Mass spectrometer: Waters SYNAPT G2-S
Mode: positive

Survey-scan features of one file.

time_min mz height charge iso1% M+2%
2.52 718.059 4.6e2 - - -
2.54 608.056 1.8e3 - - -
2.54 711.067 1.6e3 - - -
2.54 470.555 1.2e3 - - -
2.54 603.064 1.1e3 - - -
2.54 140.107 1.0e3 - - -
2.54 502.050 6.8e2 - - -
2.54 443.056 6.7e2 - - -
2.54 766.067 6.5e2 - - -
2.54 641.725 5.6e2 - - -
2.54 791.572 5.0e2 - - -
2.54 658.063 4.9e2 1 68 -
2.54 527.554 4.4e2 - - -
2.56 445.054 2.4e3 - - -
2.56 393.049 2.3e3 - - -
2.56 712.065 1.9e3 - - -
2.56 177.043 1.8e3 - - -
2.56 179.040 1.7e3 - - -
2.56 285.047 1.4e3 - - -
2.56 495.061 1.3e3 - - -
2.56 389.055 1.1e3 - - -
2.56 550.061 1.0e3 - - -
2.56 418.552 9.7e2 - - -
2.56 792.568 7.9e2 1 68 74
2.56 660.060 7.2e2 1 60 -
2.56 740.558 5.9e2 - - -
2.56 581.555 5.1e2 - - -
2.57 606.059 2.3e3 - - -
2.57 442.058 1.9e3 - - -
2.57 342.043 1.8e3 - - -
2.57 714.062 1.6e3 - - -
2.57 450.046 1.5e3 - - -
2.57 151.094 1.3e3 - - -
2.57 419.550 1.0e3 - - -
2.57 287.043 9.3e2 - - -
2.57 817.073 7.2e2 - - -
2.57 579.558 6.5e2 - - -
2.57 505.045 5.7e2 - - -
2.57 821.736 5.6e2 3 88 -
2.57 526.555 5.5e2 - - -
2.57 341.044 5.5e2 - - -
2.57 731.397 5.2e2 - - -
2.57 578.558 4.9e2 - - -
2.57 729.402 4.9e2 - - -
2.59 473.552 1.8e3 - - -
2.59 604.062 1.6e3 - - -
2.59 819.071 1.4e3 1 41 97
2.59 283.049 8.6e2 - - -
2.59 717.059 8.1e2 - - -
2.59 823.065 7.1e2 - - -
2.59 741.562 7.0e2 - - -
2.59 244.154 6.6e2 - - -
2.59 732.064 6.4e2 - - -
2.59 420.549 6.4e2 - - -
2.59 738.568 6.2e2 - - -
2.59 397.043 6.0e2 - - -
2.59 611.053 5.3e2 - - -
2.59 469.558 4.8e2 - - -
2.59 392.050 4.4e2 - - -
2.61 552.058 2.4e3 - - -
2.61 553.056 2.2e3 - - -
2.61 554.055 2.1e3 - - -
2.61 715.060 1.8e3 - - -
2.61 471.554 1.7e3 - - -
2.61 395.046 1.3e3 - - -
2.61 339.047 1.1e3 - - -
2.61 311.547 8.3e2 - - -
2.61 417.553 7.3e2 - - -
2.61 449.047 6.5e2 - - -
2.61 730.064 5.9e2 - - -
2.61 610.054 5.4e2 - - -
2.61 421.547 4.8e2 - - -
2.63 472.553 2.1e3 - - -
2.63 503.049 1.6e3 - - -
2.63 312.546 7.8e2 - - -
2.63 524.558 5.7e2 - - -
2.63 310.549 5.4e2 - - -
2.63 709.069 4.8e2 - - -
2.63 365.549 4.8e2 - - -
2.63 765.069 4.4e2 - - -
2.63 452.041 4.4e2 - - -
2.68 489.101 2.4e3 - - -
2.68 179.070 1.9e3 - - -
2.68 182.048 1.6e3 - - -
2.68 137.060 1.5e3 - - -
2.68 175.148 1.4e3 - - -
2.68 149.060 1.1e3 - - -
2.68 114.055 1.1e3 - - -
2.68 133.101 1.1e3 - - -
2.68 226.143 1.0e3 - - -
2.68 122.027 9.2e2 - - -
2.68 218.102 7.5e2 - - -
2.68 164.070 7.3e2 - - -
2.68 192.065 5.7e2 - - -
2.68 107.085 5.3e2 - - -
2.68 259.096 5.1e2 - - -
2.68 151.112 4.4e2 - - -
2.69 245.113 2.3e3 - - -
2.69 239.139 2.3e3 - - -
2.69 174.091 1.8e3 - - -
2.69 191.081 1.6e3 - - -
2.69 145.028 1.6e3 - - -
2.69 269.095 1.6e3 - - -
2.69 313.070 1.5e3 - - -
2.69 164.037 1.4e3 - - -
2.69 123.055 1.4e3 - - -
2.69 169.061 1.3e3 - - -
2.69 178.097 1.2e3 - - -
2.69 205.097 1.2e3 - - -
2.69 281.148 1.1e3 - - -
2.69 240.123 1.1e3 - - -
2.69 149.096 1.1e3 - - -
2.69 254.102 9.2e2 - - -
2.69 221.128 7.8e2 - - -
2.69 240.087 7.6e2 - - -
2.69 246.115 7.3e2 - - -
2.69 294.180 7.2e2 - - -
2.69 134.060 6.9e2 - - -
2.69 141.066 6.3e2 - - -
2.69 204.067 6.2e2 - - -
2.69 119.086 5.9e2 - - -
2.69 324.228 5.9e2 - - -
2.69 193.158 5.6e2 - - -
2.69 268.154 5.5e2 - - -
2.69 160.076 5.3e2 - - -
2.69 125.096 4.6e2 - - -
2.69 344.152 4.5e2 - - -
2.72 107.049 2.5e3 - - -
2.72 172.096 2.0e3 - - -
2.72 122.060 1.5e3 - - -
2.72 284.106 1.5e3 - - -
2.72 209.128 1.4e3 - - -
2.72 217.096 1.3e3 - - -
2.72 128.070 1.3e3 - - -
2.72 184.042 1.3e3 - - -
2.72 210.112 1.0e3 - - -
2.72 130.050 1.0e3 - - -
2.72 194.117 8.7e2 - - -
2.72 151.076 8.7e2 - - -
2.72 193.133 8.4e2 - - -
2.72 254.138 8.1e2 - - -
2.72 253.154 8.0e2 - - -
2.72 304.165 7.7e2 - - -
2.72 164.107 7.5e2 - - -
2.72 220.097 7.2e2 - - -
2.72 311.164 6.9e2 - - -
2.72 249.122 6.9e2 - - -
2.72 171.077 6.8e2 - - -
2.72 223.108 6.7e2 - - -
2.72 242.138 6.6e2 - - -
2.72 303.135 6.4e2 - - -
2.72 168.080 6.2e2 - - -
2.72 253.118 5.9e2 - - -
2.72 218.093 5.8e2 - - -
2.72 116.107 5.4e2 - - -
2.72 236.128 5.3e2 - - -
2.72 272.093 5.3e2 - - -
2.72 112.075 5.2e2 - - -
2.72 147.062 5.1e2 - - -
2.72 227.103 4.9e2 - - -
2.72 275.106 4.9e2 - - -
2.72 250.107 4.6e2 - - -
2.72 235.132 4.5e2 - - -
2.72 137.096 4.5e2 - - -
2.74 261.123 2.3e3 1 18 -
2.74 269.080 2.3e3 - - -
2.74 233.128 1.8e3 - - -
2.74 146.096 1.6e3 - - -
2.74 162.092 1.5e3 - - -
2.74 196.097 1.3e3 - - -
2.74 161.107 1.1e3 - - -
2.74 335.100 1.1e3 - - -
2.74 163.123 9.8e2 - - -
2.74 148.075 9.1e2 - - -
2.74 265.154 9.1e2 - - -
2.74 126.091 8.7e2 - - -
2.74 194.081 8.5e2 - - -
2.74 199.108 7.6e2 - - -
2.74 173.107 7.1e2 - - -
2.74 105.070 6.4e2 - - -
2.74 261.092 6.3e2 - - -
2.74 188.103 5.8e2 - - -
2.74 232.117 5.8e2 - - -
2.74 132.081 5.5e2 - - -
2.74 373.240 5.5e2 - - -
2.74 503.116 5.3e2 - - -
2.76 182.117 2.1e3 - - -
2.76 158.096 1.6e3 - - -
2.76 236.055 1.4e3 - - -
2.76 310.175 1.4e3 - - -
2.76 176.107 1.1e3 - - -
2.76 325.211 9.1e2 - - -
2.76 191.106 8.6e2 - - -
2.76 190.143 8.0e2 - - -
2.76 231.112 7.4e2 - - -
2.76 227.138 7.3e2 - - -
2.76 149.071 6.9e2 - - -
2.76 152.107 6.7e2 - - -
2.76 322.175 6.6e2 - - -
2.76 222.112 6.4e2 - - -
2.76 238.143 6.3e2 - - -
2.76 165.102 5.0e2 - - -
2.76 138.092 4.9e2 - - -
2.76 159.091 4.5e2 - - -
2.76 305.149 4.5e2 - - -
2.77 324.155 1.3e3 - - -
2.77 153.041 1.2e3 - - -
2.77 329.101 1.1e3 - - -
2.77 125.071 1.0e3 - - -
2.77 165.127 9.5e2 - - -
2.77 315.136 8.5e2 - - -
2.77 184.028 7.7e2 - - -
2.77 247.075 6.6e2 - - -
2.77 292.131 5.7e2 - - -
2.77 183.113 5.0e2 - - -
2.77 217.123 4.7e2 - - -
2.77 161.096 4.5e2 - - -
2.77 108.046 4.3e2 - - -
2.79 170.092 1.2e3 - - -
2.79 424.196 1.1e3 - - -
2.79 211.107 9.4e2 - - -
2.79 271.128 7.1e2 - - -
2.79 197.092 5.7e2 - - -
2.79 165.091 5.5e2 - - -
2.79 293.148 5.0e2 - - -
2.79 212.037 4.8e2 - - -
2.81 419.132 2.2e3 1 25 -
2.81 274.108 1.8e3 - - -
2.81 361.365 1.6e3 - - -
2.81 200.127 1.5e3 - - -
2.81 152.057 1.4e3 - - -
2.81 133.065 1.4e3 - - -
2.81 212.091 9.8e2 - - -
2.81 191.143 9.4e2 - - -
2.81 202.107 8.6e2 - - -
2.81 416.263 8.1e2 - - -
2.81 458.470 6.8e2 - - -
2.81 238.106 6.6e2 - - -
2.81 128.049 6.0e2 - - -
2.81 333.147 5.6e2 - - -
2.81 123.080 5.1e2 - - -
2.81 314.196 5.0e2 - - -
2.81 401.122 4.9e2 - - -
2.81 200.092 4.5e2 - - -
2.81 284.113 4.5e2 - - -
2.81 219.137 4.3e2 - - -
2.83 331.131 2.3e3 - - -
2.83 267.100 1.3e3 - - -
2.83 441.114 1.2e3 - - -
2.83 267.140 1.1e3 - - -
2.83 220.061 9.9e2 - - -
2.83 457.088 9.6e2 - - -
2.83 150.110 9.2e2 - - -
2.83 224.090 7.6e2 - - -
2.83 255.101 7.2e2 - - -
2.83 189.053 5.6e2 - - -
2.83 270.091 5.0e2 - - -
2.83 459.090 4.9e2 - - -
2.83 223.169 4.6e2 - - -
2.84 308.104 2.3e3 - - -
2.84 198.112 1.4e3 - - -
2.84 309.110 1.4e3 - - -
2.84 285.113 1.1e3 - - -
2.84 365.101 9.5e2 - - -
2.84 168.102 9.3e2 - - -
2.84 339.122 9.0e2 - - -
2.84 230.102 6.3e2 - - -
2.84 174.103 5.5e2 - - -
2.84 259.129 4.5e2 - - -
2.86 207.112 2.3e3 - - -
2.86 284.331 1.6e3 1 21 -
2.86 519.110 1.1e3 - - -
2.86 208.098 1.1e3 - - -
2.86 184.096 9.3e2 - - -
2.86 426.174 8.8e2 - - -
2.86 463.254 8.8e2 - - -
2.86 176.037 7.7e2 - - -
2.86 235.108 6.9e2 - - -
2.86 173.131 5.5e2 - - -
2.86 165.054 5.2e2 - - -
2.86 471.088 5.0e2 - - -
2.86 330.227 4.8e2 - - -
2.86 247.111 4.6e2 - - -
2.88 181.097 1.9e3 - - -
2.88 258.115 9.5e2 - - -
2.88 310.165 9.2e2 - - -
2.88 759.218 7.1e2 - - -
2.88 193.122 5.2e2 - - -
2.88 323.161 4.9e2 - - -
2.88 228.122 4.7e2 - - -
2.88 209.091 4.3e2 - - -
2.89 225.123 1.1e3 - - -
2.89 263.084 8.1e2 - - -
2.89 267.133 7.9e2 - - -
2.89 238.070 5.7e2 - - -
2.89 211.143 5.5e2 - - -
2.89 246.133 5.5e2 - - -
2.89 235.143 4.6e2 - - -
2.89 286.145 4.3e2 - - -
2.91 147.044 2.1e3 - - -
2.91 212.103 1.9e3 - - -
2.91 193.098 1.2e3 - - -
2.91 296.159 1.0e3 - - -
2.91 182.081 1.0e3 - - -
2.91 283.165 9.4e2 - - -
2.91 178.100 9.1e2 - - -
2.91 173.081 7.6e2 - - -
2.91 250.143 7.5e2 - - -
2.91 241.154 6.3e2 - - -
2.91 341.178 6.1e2 - - -
2.91 153.055 6.1e2 - - -
2.91 342.189 5.4e2 - - -
2.91 282.181 5.3e2 - - -
2.91 256.117 5.2e2 - - -
2.91 297.179 5.1e2 - - -
2.91 252.121 4.5e2 - - -
2.91 486.502 4.3e2 - - -
2.91 686.197 4.3e2 - - -
2.93 283.111 2.0e3 - - -
2.93 182.067 2.0e3 - - -
2.93 266.151 1.7e3 - - -
2.93 281.168 1.4e3 - - -
2.93 267.136 1.1e3 - - -
2.93 226.107 9.6e2 - - -
2.93 246.169 9.5e2 - - -
2.93 162.092 9.4e2 - - -
2.93 259.074 8.5e2 - - -
2.93 210.102 8.3e2 - - -
2.93 302.196 8.0e2 - - -
2.93 119.049 7.9e2 - - -
2.93 226.180 7.0e2 - - -
2.93 338.170 5.7e2 - - -
2.93 328.211 5.6e2 - - -
2.93 223.144 5.6e2 - - -
2.93 283.125 5.4e2 - - -
2.95 269.149 2.1e3 1 16 -
2.95 282.144 1.1e3 - - -
2.95 271.165 8.6e2 - - -
2.95 227.139 6.6e2 - - -
2.95 201.124 5.8e2 - - -
2.95 267.144 5.2e2 - - -
2.95 327.202 5.0e2 - - -
2.95 265.116 4.9e2 - - -
2.96 224.128 1.5e3 - - -
2.96 194.103 1.2e3 - - -
2.96 305.161 1.1e3 - - -
2.96 259.165 8.4e2 - - -
2.96 240.268 6.8e2 - - -
2.96 315.118 5.2e2 - - -
2.96 261.124 5.1e2 - - -
2.99 305.303 1.1e3 - - -
2.99 238.144 9.6e2 - - -
2.99 225.159 6.8e2 - - -
2.99 685.199 6.1e2 - - -
2.99 296.196 5.1e2 - - -
2.99 477.100 4.9e2 - - -
2.99 339.157 4.6e2 - - -
2.99 311.159 4.6e2 - - -
3.01 256.154 1.9e3 - - -
3.01 146.117 1.5e3 - - -
3.01 469.072 9.0e2 - - -
3.01 514.533 7.9e2 - - -
3.01 187.108 7.6e2 - - -
3.01 154.072 7.5e2 - - -
3.01 758.224 5.6e2 - - -
3.01 222.077 4.8e2 - - -
3.01 485.045 4.5e2 - - -
3.01 290.161 4.4e2 - - -
3.03 252.134 1.2e3 - - -
3.03 327.165 5.8e2 - - -
3.03 329.152 5.6e2 - - -
3.03 147.117 4.9e2 - - -
3.03 205.083 4.8e2 - - -
3.03 208.169 4.5e2 - - -
3.03 223.133 4.4e2 - - -
3.04 319.175 1.2e3 - - -
3.04 241.118 5.8e2 - - -
3.04 244.154 4.8e2 - - -
3.04 137.096 4.5e2 - - -
3.06 151.039 1.5e3 - - -
3.06 190.049 1.2e3 - - -
3.06 491.117 9.0e2 - - -
3.06 181.052 6.9e2 - - -
3.06 268.165 6.5e2 - - -
3.06 233.092 4.7e2 - - -
3.08 245.150 7.0e2 - - -
3.08 234.133 6.6e2 - - -
3.08 272.112 5.3e2 - - -
3.08 139.086 4.4e2 - - -
3.09 132.044 2.3e3 1 17 -
3.09 135.080 1.9e3 - - -
3.09 167.081 1.3e3 - - -
3.09 310.212 1.2e3 - - -
3.09 292.165 8.7e2 - - -
3.09 197.128 5.5e2 - - -
3.09 287.091 5.3e2 - - -
3.09 257.110 4.5e2 - - -
3.09 434.237 4.4e2 - - -
3.11 154.122 1.5e3 - - -
3.11 229.155 1.4e3 - - -
